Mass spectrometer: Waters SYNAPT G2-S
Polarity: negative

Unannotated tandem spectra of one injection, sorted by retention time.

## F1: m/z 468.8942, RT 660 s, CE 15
strong (>30%): 112.986
medium (5-30%): 113.146 157.006 180.014 302.119
weak (<5%): 113.055 181.050 318.938 379.168 405.214

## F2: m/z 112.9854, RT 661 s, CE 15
strong (>30%): 55.575 65.797 66.677 72.213 74.493 75.385 76.014 87.617 90.650 99.928
medium (5-30%): 54.079 56.160 56.210

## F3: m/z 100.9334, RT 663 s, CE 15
strong (>30%): 99.926
medium (5-30%): 99.643

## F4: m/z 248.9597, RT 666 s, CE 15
strong (>30%): 64.943 87.092 106.079 135.852 147.031 159.092 181.995 183.032 184.855 235.121 245.069
medium (5-30%): 78.954 105.987 128.086 202.045 204.880 215.889 229.794

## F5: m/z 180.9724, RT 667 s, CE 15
strong (>30%): 68.244 117.801 118.598 157.055

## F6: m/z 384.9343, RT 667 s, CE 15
strong (>30%): 106.002 112.975 116.929 117.928 137.175 192.989 211.070 236.843 237.206 307.032 341.204

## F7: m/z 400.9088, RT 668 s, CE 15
strong (>30%): 107.101 112.984 116.928 180.970 183.012 191.920 195.026 315.054

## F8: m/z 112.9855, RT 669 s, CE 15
strong (>30%): 54.859 60.529 68.267 68.305 68.443 71.329 71.631 74.257 78.510 81.473 86.103 91.680 96.533 101.211

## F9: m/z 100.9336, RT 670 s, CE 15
strong (>30%): 99.926

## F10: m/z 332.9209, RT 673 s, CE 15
strong (>30%): 91.011 96.959 111.009 112.985 141.094 196.956 201.991 266.151 320.057

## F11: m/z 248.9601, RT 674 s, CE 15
strong (>30%): 94.031 113.066 147.061 158.845 163.172
medium (5-30%): 55.007 93.033 98.941 115.888 123.929 152.168 162.009 186.985 199.023 199.910 207.070 239.755

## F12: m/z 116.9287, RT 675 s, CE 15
strong (>30%): 99.926

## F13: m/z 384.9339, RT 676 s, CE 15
strong (>30%): 99.926 112.984 116.929 167.070 181.050 206.964 310.108 321.216 384.938

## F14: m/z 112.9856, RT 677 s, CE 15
strong (>30%): 57.932 61.907 61.986 76.955 83.986 89.013

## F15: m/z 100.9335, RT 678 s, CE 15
strong (>30%): 84.930 92.313 100.932

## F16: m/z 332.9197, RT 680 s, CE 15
strong (>30%): 112.986 128.037 145.039 222.079 265.050 267.085
medium (5-30%): 248.045 265.030

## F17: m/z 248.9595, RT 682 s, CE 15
strong (>30%): 66.049 75.985 130.029 131.025 136.017 184.162 196.235 220.776 222.799

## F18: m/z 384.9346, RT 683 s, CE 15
strong (>30%): 183.012 222.871 227.104 251.972 311.032 340.200

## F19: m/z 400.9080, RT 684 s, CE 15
strong (>30%): 112.983 158.020 206.897 298.870

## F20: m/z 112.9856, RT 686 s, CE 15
strong (>30%): 66.745 79.060 99.757 99.925 108.487
medium (5-30%): 57.097 82.623 90.191 100.053

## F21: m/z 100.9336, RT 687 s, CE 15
strong (>30%): 83.932 100.934

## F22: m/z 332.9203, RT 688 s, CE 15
strong (>30%): 181.993 199.095 244.956 247.992

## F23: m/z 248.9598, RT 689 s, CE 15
strong (>30%): 110.066 131.164 132.040 167.033 174.056 178.006 183.214 194.093 195.042 200.137 207.923 210.261
medium (5-30%): 77.017 105.091 213.153 234.073

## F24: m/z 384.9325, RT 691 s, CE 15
strong (>30%): 190.982 194.960
medium (5-30%): 92.967 112.985 136.897 153.034 157.051 205.010 215.268 225.912 272.052 370.926

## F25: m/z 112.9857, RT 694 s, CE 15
strong (>30%): 50.607 66.579 70.470 83.552 95.210 104.325 105.276
medium (5-30%): 57.950 99.927 102.296

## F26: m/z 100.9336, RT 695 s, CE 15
strong (>30%): 61.503 100.932

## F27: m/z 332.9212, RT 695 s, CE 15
strong (>30%): 112.987 125.027 185.120 196.871 203.048 244.033 266.045 289.083

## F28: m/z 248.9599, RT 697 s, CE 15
strong (>30%): 57.033 79.976 81.967 92.932 93.963 97.003 111.922 116.925 173.117 193.050 195.923 225.898 231.107
medium (5-30%): 58.975

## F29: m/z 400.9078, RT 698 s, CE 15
strong (>30%): 112.985 329.155
medium (5-30%): 92.906 101.934 139.101 157.121 203.107 206.965 296.870 387.222

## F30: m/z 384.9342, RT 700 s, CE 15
strong (>30%): 112.986 371.115
medium (5-30%): 267.197

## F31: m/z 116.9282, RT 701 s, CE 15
strong (>30%): 99.926
medium (5-30%): 70.629

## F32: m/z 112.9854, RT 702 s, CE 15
strong (>30%): 57.959 59.235 64.383 68.801 70.732 73.261 74.670 75.295 77.243 85.639 87.362 87.629 97.149 99.927 100.429 109.650 111.356
medium (5-30%): 51.351

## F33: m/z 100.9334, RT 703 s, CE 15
strong (>30%): 100.937
medium (5-30%): 63.058

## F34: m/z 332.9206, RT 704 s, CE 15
strong (>30%): 101.041 112.980 112.986 152.941 286.096

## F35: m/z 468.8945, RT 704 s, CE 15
strong (>30%): 112.986
medium (5-30%): 85.880 293.807 336.040
weak (<5%): 145.064 243.196 248.960

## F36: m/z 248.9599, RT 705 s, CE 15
strong (>30%): 53.005 57.973 104.075 115.157 149.000 160.188 207.053 221.035 236.205 240.885
medium (5-30%): 180.961 215.760

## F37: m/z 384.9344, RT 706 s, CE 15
strong (>30%): 112.985 117.930 138.169 148.984 162.076 317.664 322.192
medium (5-30%): 189.177 200.897

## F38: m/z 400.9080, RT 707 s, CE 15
strong (>30%): 61.933 112.983 141.128 240.095 289.102 355.243
medium (5-30%): 265.249 372.249

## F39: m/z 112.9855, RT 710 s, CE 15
strong (>30%): 67.256 73.092 73.835 75.529 90.977 91.522 93.374 94.388 95.761 99.718 99.926 104.664

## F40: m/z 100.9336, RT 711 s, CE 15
strong (>30%): 83.930 87.437 100.934

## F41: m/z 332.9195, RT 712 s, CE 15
strong (>30%): 112.986
medium (5-30%): 123.016 145.078 165.019 165.983 265.044 291.023

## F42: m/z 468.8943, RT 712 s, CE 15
strong (>30%): 112.984 182.055
medium (5-30%): 127.002 180.971 227.031 253.090 270.009

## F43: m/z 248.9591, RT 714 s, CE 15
strong (>30%): 92.909 168.977 169.198 191.127 203.897 208.094 243.029
medium (5-30%): 88.901 101.899 106.896 161.890

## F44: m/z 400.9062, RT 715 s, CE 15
strong (>30%): 112.985 138.908 199.836 207.063 215.016 265.146 372.004
medium (5-30%): 112.989

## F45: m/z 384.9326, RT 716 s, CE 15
strong (>30%): 112.986 206.898 240.067 317.092 367.121

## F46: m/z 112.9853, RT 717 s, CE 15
strong (>30%): 54.741 65.630 72.493 75.448 83.842 85.187 88.802 90.411 98.320

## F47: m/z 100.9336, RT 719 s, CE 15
strong (>30%): 52.016 100.932

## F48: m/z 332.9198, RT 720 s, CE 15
strong (>30%): 89.024 112.985 116.925 177.033 185.149 225.868

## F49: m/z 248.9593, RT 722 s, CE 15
strong (>30%): 85.117 90.016 161.942 177.839 214.947 220.902

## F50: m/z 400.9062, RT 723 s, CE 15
strong (>30%): 112.987 335.215 354.000
medium (5-30%): 113.987 165.974 191.986 351.958 357.171

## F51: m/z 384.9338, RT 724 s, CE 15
strong (>30%): 112.982 116.927 123.004 164.036 165.003 181.047 192.989 225.912 311.034
medium (5-30%): 112.987 206.900

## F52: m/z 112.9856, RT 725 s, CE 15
strong (>30%): 54.075 69.099 88.968 89.942 90.067 99.927

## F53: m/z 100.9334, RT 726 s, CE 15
strong (>30%): 100.928 100.933

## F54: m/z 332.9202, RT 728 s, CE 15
strong (>30%): 112.987 189.089 191.059 196.944 268.915 274.997

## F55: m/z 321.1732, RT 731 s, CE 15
strong (>30%): 71.012 80.964 100.934 116.899 138.967 178.988 209.026 216.988 232.966 297.145 321.172

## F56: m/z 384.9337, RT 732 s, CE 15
strong (>30%): 80.964 112.985 128.997 253.195 271.223
medium (5-30%): 68.001 99.926 174.858 249.091 283.264

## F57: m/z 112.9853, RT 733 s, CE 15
strong (>30%): 82.076 83.020 99.927 102.016

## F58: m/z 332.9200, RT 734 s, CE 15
strong (>30%): 62.921 74.004 146.073 208.099 265.047 279.884

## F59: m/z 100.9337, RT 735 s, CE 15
strong (>30%): 83.930 88.712

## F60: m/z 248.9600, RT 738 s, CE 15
strong (>30%): 52.961 68.087 77.047 80.944 86.016 110.034 124.008 126.034 161.026 164.023 166.016 181.045 194.938 208.896 221.946 240.271
